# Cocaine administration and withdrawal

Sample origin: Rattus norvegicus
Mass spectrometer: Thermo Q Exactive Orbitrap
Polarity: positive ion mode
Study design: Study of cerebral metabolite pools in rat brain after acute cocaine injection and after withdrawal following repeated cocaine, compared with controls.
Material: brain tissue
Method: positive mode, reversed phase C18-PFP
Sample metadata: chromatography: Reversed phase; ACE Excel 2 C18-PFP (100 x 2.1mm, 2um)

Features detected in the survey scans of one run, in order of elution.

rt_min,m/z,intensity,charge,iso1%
0.81,678.8,6.0e4,1,19
0.81,311.2,3.1e4,-,-
0.82,203.2,8.6e4,-,-
0.82,485.7,3.8e4,-,-
0.82,324.7,5.9e4,-,-
0.82,577.9,3.1e4,1,39
0.83,809.8,2.9e4,1,43
0.84,306.1,5.4e4,1,11
0.84,189.1,2.4e4,-,-
0.84,123.1,6.1e4,-,-
0.84,212.2,5.9e4,-,-
0.86,168.1,8.9e4,-,-
0.86,295.2,3.3e4,-,-
0.86,391.1,2.6e4,-,-
0.86,135.1,3.4e4,-,-
0.87,129.2,7.7e4,-,-
0.87,130.2,7.3e4,-,-
0.87,351.2,5.8e4,1,16
0.87,196.0,3.3e4,-,-
0.88,251.2,3.0e4,-,-
0.89,764.8,1.0e5,1,41
0.89,648.8,6.0e4,1,30
0.89,720.1,2.9e4,1,43
0.89,739.4,2.8e4,1,30
0.89,693.7,2.5e4,1,49
0.89,267.2,4.7e4,1,25
0.90,143.2,4.9e4,-,-
0.90,337.2,3.3e4,1,23
0.91,186.1,1.1e5,-,-
0.91,249.1,6.3e4,1,23
0.91,212.2,3.7e4,-,-
0.91,416.3,5.3e4,-,-
0.91,514.8,4.5e4,1,25
0.91,224.1,3.1e4,-,-
0.91,194.2,2.6e4,-,-
0.91,391.1,2.4e4,1,32
0.91,109.2,2.3e4,-,-
0.92,141.1,4.8e4,-,-
0.92,416.0,2.9e4,-,-
0.93,154.1,5.7e4,-,-
0.93,256.2,4.5e4,-,-
0.93,348.2,2.7e4,1,21
0.93,231.1,2.6e4,-,-
0.94,207.1,7.2e4,-,-
0.94,456.0,2.6e4,1,26
0.95,209.2,6.2e4,-,-
0.95,890.8,3.5e4,-,-
0.96,305.0,3.1e4,-,-
0.97,487.0,1.0e5,-,-
0.97,910.0,3.2e4,-,-
0.97,285.9,4.4e4,-,-
0.97,318.9,2.8e4,-,-
0.97,216.0,2.6e4,-,-
0.98,311.8,8.5e4,1,24
0.98,233.2,2.7e4,-,-
0.99,212.1,6.9e4,-,-
0.99,157.2,5.2e4,-,-
0.99,425.0,3.9e4,1,29
0.99,265.1,5.3e4,-,-
0.99,242.7,3.8e4,-,-
1.00,946.0,5.5e4,1,57
1.00,219.1,3.8e4,-,-
1.01,180.1,4.4e4,-,-
1.01,838.0,3.6e4,1,65
1.01,152.2,2.6e4,-,-
1.02,148.1,7.4e4,-,-
1.02,217.2,6.6e4,-,-
1.02,926.9,5.9e4,1,54
1.02,104.2,5.1e4,-,-
1.02,487.8,2.6e4,-,-
1.02,113.1,1.0e5,-,-
1.02,882.1,3.9e4,1,38
1.02,162.3,3.2e4,-,-
1.03,245.1,5.7e4,-,-
1.04,300.8,2.4e4,-,-
1.04,218.2,2.3e4,-,-
1.04,810.9,8.8e4,1,35
1.04,926.5,5.4e4,-,-
1.04,855.6,5.1e4,1,57
1.04,641.6,3.2e4,-,-
1.04,227.4,3.1e4,-,-
1.04,454.2,2.7e4,1,22
1.05,164.1,4.4e4,-,-
1.06,168.1,1.0e5,-,-
1.06,182.0,4.7e4,-,-
1.07,203.1,9.5e4,-,-
1.07,192.2,5.5e4,-,-
1.07,324.1,5.3e4,1,25
1.07,167.1,5.0e4,-,-
1.07,261.8,3.6e4,-,-
1.07,204.1,3.6e4,-,-
1.07,230.0,3.4e4,-,-
1.07,332.0,4.0e4,-,-
1.08,996.6,1.1e5,-,-
1.08,261.0,5.6e4,-,-
1.08,995.9,4.7e4,-,-
1.08,843.8,4.5e4,-,-
1.08,336.3,4.4e4,-,-
1.08,371.0,3.7e4,-,-
1.08,369.7,3.7e4,-,-
1.08,852.4,3.3e4,1,44
1.08,919.6,2.9e4,1,39
1.08,851.4,2.9e4,-,-
1.09,933.5,6.0e4,1,38
1.09,848.5,3.7e4,-,-
1.09,849.6,3.4e4,-,-
1.09,941.6,3.2e4,1,31
1.09,521.1,2.9e4,-,-
1.09,940.6,2.4e4,-,-
1.09,835.4,2.4e4,-,-
1.09,671.5,8.7e4,-,-
1.09,981.0,5.4e4,1,34
1.09,917.7,2.5e4,1,55
1.09,916.8,2.3e4,-,-
1.10,992.5,9.8e4,1,45
1.10,487.9,7.3e4,-,-
1.10,503.6,7.0e4,-,-
1.10,824.2,3.6e4,1,67
1.10,823.1,2.7e4,-,-
1.11,136.2,6.9e4,-,-
1.11,327.8,6.8e4,1,14
1.11,107.2,6.6e4,-,-
1.11,908.9,5.1e4,-,-
1.11,212.9,4.9e4,-,-
1.11,320.4,4.2e4,-,-
1.11,907.9,4.0e4,-,-
1.11,244.4,3.8e4,-,-
1.11,490.2,2.4e4,-,-
1.11,198.1,7.0e4,-,-
1.11,301.7,6.9e4,-,-
1.11,916.0,4.0e4,-,-
1.11,909.6,3.7e4,-,-
1.11,300.9,3.6e4,-,-
1.11,898.1,2.6e4,-,-
1.11,265.9,2.5e4,-,-
1.12,485.4,5.2e4,-,-
1.12,972.8,3.4e4,1,66
1.12,983.2,3.2e4,-,-
1.13,261.1,1.0e5,-,-
1.13,316.9,4.3e4,-,-
1.13,288.9,3.7e4,1,25
1.13,454.2,2.4e4,1,21
1.13,250.1,7.1e4,1,22
1.13,215.2,4.9e4,-,-
1.13,415.8,3.6e4,-,-
1.13,262.1,3.4e4,-,-
1.14,258.1,7.7e4,1,29
1.14,113.2,6.4e4,-,-
1.14,415.3,2.5e4,-,-
1.14,576.9,2.4e4,-,-
1.15,216.1,2.8e4,-,-
1.15,199.1,2.7e4,-,-
1.15,184.2,2.7e4,-,-
1.15,189.1,2.6e4,-,-
1.15,182.0,4.0e4,-,-
1.15,209.0,2.3e4,-,-
1.16,80.3,8.3e4,-,-
1.16,88.2,5.6e4,-,-
1.16,164.1,3.9e4,-,-
1.17,105.1,4.5e4,-,-
1.21,585.5,2.7e4,1,36
1.21,603.7,2.4e4,-,-
1.21,576.9,5.6e4,1,34
1.21,594.1,3.6e4,1,40
1.21,372.1,2.6e4,-,-
1.21,604.3,2.5e4,1,56
1.22,324.0,4.4e4,-,-
1.22,685.4,3.3e4,1,22
1.22,649.6,3.1e4,-,-
1.22,236.0,2.5e4,-,-
1.23,757.0,7.5e4,-,-
1.23,144.3,3.3e4,-,-
1.23,759.1,2.5e4,1,14
1.24,738.4,9.9e4,-,-
1.24,657.3,6.4e4,-,-
1.24,258.2,6.0e4,-,-
1.24,684.6,4.3e4,-,-
1.24,247.2,3.0e4,-,-
1.24,349.2,2.6e4,-,-
1.24,811.1,7.5e4,1,55
1.24,765.8,4.9e4,-,-
1.24,406.1,2.9e4,1,27
1.25,896.5,8.9e4,-,-
1.25,729.8,5.9e4,1,74
1.25,810.8,5.7e4,1,73
1.25,985.4,5.6e4,-,-
1.25,811.7,5.1e4,-,-
1.25,815.3,5.1e4,-,-
1.25,828.1,4.4e4,-,-
1.25,846.7,4.2e4,-,-
1.25,194.3,3.3e4,-,-
1.25,838.9,2.4e4,1,67
1.26,918.3,6.6e4,-,-
1.26,972.9,5.7e4,1,69
1.26,892.0,5.5e4,1,47
1.26,360.2,5.1e4,-,-
1.26,823.3,5.1e4,-,-
1.26,972.2,4.2e4,-,-
1.26,195.2,3.8e4,-,-
1.27,985.7,1.0e5,-,-
1.27,900.4,7.0e4,-,-
1.27,905.2,5.9e4,-,-
1.27,918.0,5.1e4,-,-
1.27,999.5,4.5e4,-,-
1.27,911.4,3.3e4,-,-
1.27,478.2,7.4e4,1,22
1.27,976.9,6.6e4,-,-
1.27,965.8,5.1e4,1,16
1.27,129.2,3.7e4,-,-
1.27,213.0,2.6e4,-,-
1.27,884.6,2.6e4,1,46
1.27,360.4,2.5e4,-,-
1.28,391.0,1.0e5,1,22
1.28,224.3,8.4e4,-,-
1.28,222.1,4.3e4,-,-
1.28,146.2,4.1e4,-,-
1.28,330.8,4.0e4,-,-
1.28,177.1,3.9e4,-,-
1.28,999.1,3.3e4,-,-
1.28,282.0,3.1e4,-,-
1.28,386.2,2.6e4,-,-
1.29,442.2,5.5e4,1,17
1.29,376.2,5.5e4,1,29
1.29,353.6,3.4e4,-,-
1.29,369.0,2.3e4,-,-
1.29,223.1,7.1e4,-,-
1.29,387.1,6.6e4,1,32
1.29,161.2,4.6e4,-,-
1.29,189.2,3.7e4,-,-
1.29,352.9,2.6e4,-,-
1.29,200.1,2.4e4,-,-
1.29,444.2,2.3e4,-,-
1.30,148.1,7.0e4,-,-
1.30,152.2,3.2e4,-,-
1.31,314.8,5.8e4,-,-
1.31,157.2,5.0e4,-,-
1.31,193.2,4.5e4,-,-
1.32,371.0,8.6e4,1,30
1.32,269.2,2.6e4,-,-
1.33,487.9,7.1e4,-,-
1.33,916.5,4.5e4,-,-
1.33,240.2,4.1e4,-,-
1.33,433.8,2.8e4,-,-
1.34,261.8,9.4e4,-,-
1.34,330.2,3.0e4,-,-
1.34,433.1,2.7e4,-,-
1.34,203.1,4.1e4,-,-
1.34,421.1,3.5e4,1,30
1.34,207.0,2.3e4,-,-
1.35,278.1,7.2e4,-,-
1.35,206.2,5.1e4,-,-
1.36,361.1,8.8e4,1,25
1.36,400.1,5.7e4,1,28
1.36,221.0,4.2e4,-,-
1.36,217.1,4.1e4,-,-
1.36,279.1,2.5e4,-,-
1.36,255.6,7.0e4,-,-
1.36,168.3,5.7e4,-,-
1.36,510.1,5.0e4,1,27
1.36,314.2,3.9e4,-,-
1.36,325.0,2.9e4,-,-
1.36,313.0,2.6e4,-,-
1.37,353.6,8.0e4,1,29
1.37,180.2,7.5e4,-,-
1.37,141.2,4.8e4,-,-
1.37,408.0,4.5e4,-,-
1.37,440.1,2.9e4,-,-
1.37,530.2,2.8e4,1,51
1.37,293.8,2.7e4,-,-
1.37,322.0,2.5e4,-,-
1.37,382.0,2.4e4,-,-
1.38,383.1,7.3e4,1,31
1.38,258.1,7.0e4,-,-
1.38,150.2,5.9e4,-,-
1.38,101.2,5.6e4,-,-
1.38,226.2,4.3e4,-,-
1.38,236.1,3.7e4,-,-
1.38,311.1,3.5e4,-,-
1.38,364.1,3.1e4,-,-
1.38,352.3,2.4e4,-,-
1.38,253.1,2.4e4,-,-
1.38,218.1,4.5e4,-,-
1.39,365.0,3.9e4,-,-
1.40,260.2,8.6e4,1,23
1.40,357.1,3.0e4,-,-
1.40,208.1,5.3e4,-,-
1.40,209.9,4.0e4,-,-
1.40,430.1,3.5e4,1,29
1.40,397.1,3.3e4,1,42
1.41,175.1,7.0e4,-,-
1.41,259.2,5.4e4,-,-
1.41,201.1,2.9e4,-,-
1.41,340.0,2.6e4,-,-
1.42,219.1,2.7e4,-,-
1.43,176.2,4.5e4,-,-
1.43,211.0,3.6e4,-,-
1.44,423.9,9.2e4,1,13
1.44,205.1,4.5e4,-,-
1.44,266.0,2.4e4,-,-
1.45,406.8,9.1e4,1,20
1.45,192.0,7.7e4,-,-
1.45,299.8,5.8e4,1,19
1.45,700.0,4.9e4,1,40
1.45,446.1,4.9e4,-,-
1.45,944.0,2.6e4,-,-
1.45,237.1,4.3e4,-,-
1.45,293.8,3.6e4,-,-
1.45,245.1,3.3e4,-,-
1.45,342.0,2.6e4,-,-
1.46,389.8,2.6e4,-,-
1.47,191.2,3.0e4,-,-
1.47,551.0,9.0e4,-,-
1.47,152.2,4.5e4,-,-
1.47,440.1,3.4e4,-,-
1.48,176.2,7.8e4,-,-
1.48,860.7,3.1e4,1,42
1.48,215.2,2.8e4,-,-
1.48,328.9,2.7e4,-,-
1.49,431.1,7.5e4,1,25
1.49,443.9,2.8e4,-,-
1.49,981.6,2.6e4,-,-
1.49,89.3,9.4e4,-,-
1.49,138.2,8.5e4,-,-
1.49,803.7,5.9e4,-,-
1.49,227.0,3.5e4,-,-
1.49,967.8,3.0e4,1,28
1.49,248.1,3.0e4,-,-
1.49,667.0,2.3e4,-,-
1.50,194.9,8.1e4,-,-
1.50,302.7,6.6e4,-,-
1.50,564.2,5.6e4,-,-
1.50,562.1,4.8e4,1,32
1.50,564.8,4.4e4,-,-
1.51,86.3,9.0e4,-,-
1.51,399.0,7.2e4,-,-
1.51,192.0,5.0e4,-,-
1.51,561.6,5.0e4,-,-
1.51,296.9,3.7e4,-,-
1.51,375.1,8.3e4,1,24
1.51,299.8,4.8e4,-,-
1.51,383.0,2.3e4,-,-
1.52,379.9,7.4e4,1,14
1.52,438.1,3.7e4,-,-
1.53,255.5,1.0e5,1,17
1.53,510.1,5.1e4,1,26
1.53,257.2,4.7e4,1,26
1.53,397.1,3.4e4,-,-
1.53,248.9,3.4e4,-,-
1.53,276.1,2.6e4,-,-
1.53,191.3,2.3e4,-,-
1.54,146.2,6.1e4,-,-
1.54,223.2,3.8e4,-,-
1.54,268.0,3.6e4,-,-
1.54,281.2,3.4e4,-,-
1.55,253.0,6.5e4,1,27
1.55,110.2,4.9e4,-,-
1.55,140.2,4.5e4,-,-
1.55,317.0,3.0e4,-,-
1.56,284.0,4.9e4,-,-
1.56,271.2,6.1e4,-,-
1.56,237.2,4.0e4,-,-
1.57,310.2,4.0e4,-,-
1.57,404.1,2.7e4,-,-
1.58,485.2,6.6e4,1,22
1.58,243.3,6.2e4,-,-
1.58,189.1,3.5e4,-,-
1.58,157.2,3.1e4,-,-
1.58,211.4,6.0e4,-,-
1.58,226.2,5.3e4,-,-
1.58,190.2,3.9e4,-,-
1.60,216.2,4.6e4,-,-
1.60,466.9,3.0e4,-,-
1.60,221.1,3.2e4,-,-
1.60,335.2,2.3e4,1,37
1.62,455.4,2.9e4,-,-
1.62,259.1,2.8e4,-,-
1.62,389.1,2.3e4,-,-
1.62,253.1,6.0e4,-,-
1.62,339.2,4.8e4,1,28
1.62,427.2,2.6e4,-,-
1.62,161.3,2.4e4,-,-
1.63,456.0,5.3e4,-,-
1.64,168.2,8.4e4,-,-
1.64,264.2,2.9e4,-,-
1.64,214.2,2.8e4,-,-
1.64,215.0,3.4e4,-,-
1.65,95.6,9.3e4,-,-
1.65,298.1,4.4e4,-,-
1.65,302.2,3.6e4,-,-
1.67,179.1,8.7e4,-,-
1.67,412.0,4.2e4,-,-
1.67,162.1,3.7e4,-,-
1.67,293.1,3.2e4,-,-
1.67,80.3,2.9e4,-,-
1.67,319.3,2.7e4,-,-
1.67,232.1,2.3e4,-,-
1.68,339.1,3.6e4,1,22
1.68,404.2,3.5e4,-,-
1.68,460.1,2.5e4,1,26
1.69,217.1,7.1e4,-,-
